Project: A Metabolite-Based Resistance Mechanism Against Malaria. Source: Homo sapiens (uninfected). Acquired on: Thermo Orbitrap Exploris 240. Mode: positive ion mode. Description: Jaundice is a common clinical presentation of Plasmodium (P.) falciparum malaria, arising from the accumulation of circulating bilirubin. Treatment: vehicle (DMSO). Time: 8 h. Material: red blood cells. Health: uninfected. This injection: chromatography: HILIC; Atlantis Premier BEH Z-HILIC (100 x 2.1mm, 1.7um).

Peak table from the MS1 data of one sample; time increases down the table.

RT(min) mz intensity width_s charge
2.58 750.2182 6.2e4 16 -
2.58 175.9984 6.0e4 16 -
2.58 364.9801 4.8e4 8 -
2.60 137.0489 4.8e5 7 -
2.60 137.0518 1.2e5 10 -
2.60 212.0485 9.8e4 12 -
2.61 265.1179 2.1e5 14 -
2.61 160.0245 8.3e4 14 -
2.61 376.0064 7.3e4 13 -
2.61 221.0514 5.9e4 11 -
2.61 466.0392 4.8e4 9 -
2.63 238.9706 4.3e4 14 -
2.64 465.0416 1.1e5 11 -
2.64 274.0810 1.0e5 10 -
2.64 231.0836 7.9e4 12 -
2.64 290.1957 7.8e4 13 -
2.64 322.2593 4.8e4 18 -
2.66 251.1386 5.6e5 15 1
2.66 176.9995 3.0e5 15 -
2.66 258.9526 1.1e5 15 -
2.66 195.0986 1.0e5 17 -
2.66 375.0089 9.6e4 13 -
2.66 279.9970 7.8e4 16 -
2.66 307.1218 5.6e4 19 -
2.66 137.0240 5.4e4 15 -
2.66 296.0628 5.1e4 15 -
2.66 467.0367 4.5e4 7 -
2.68 158.1536 1.4e5 16 -
2.68 754.2199 1.3e5 17 -
2.68 412.2088 7.7e4 19 -
2.68 466.3014 6.6e4 19 -
2.68 280.9949 4.4e4 19 -
2.68 198.1485 4.3e4 27 -
2.69 137.0491 4.3e5 9 -
2.69 137.0534 9.3e4 6 -
2.69 209.1016 7.1e4 15 -
2.69 749.2852 5.4e4 7 -
2.69 274.9265 5.0e4 16 -
2.69 320.1381 4.8e4 14 -
2.71 137.0505 2.1e5 9 -
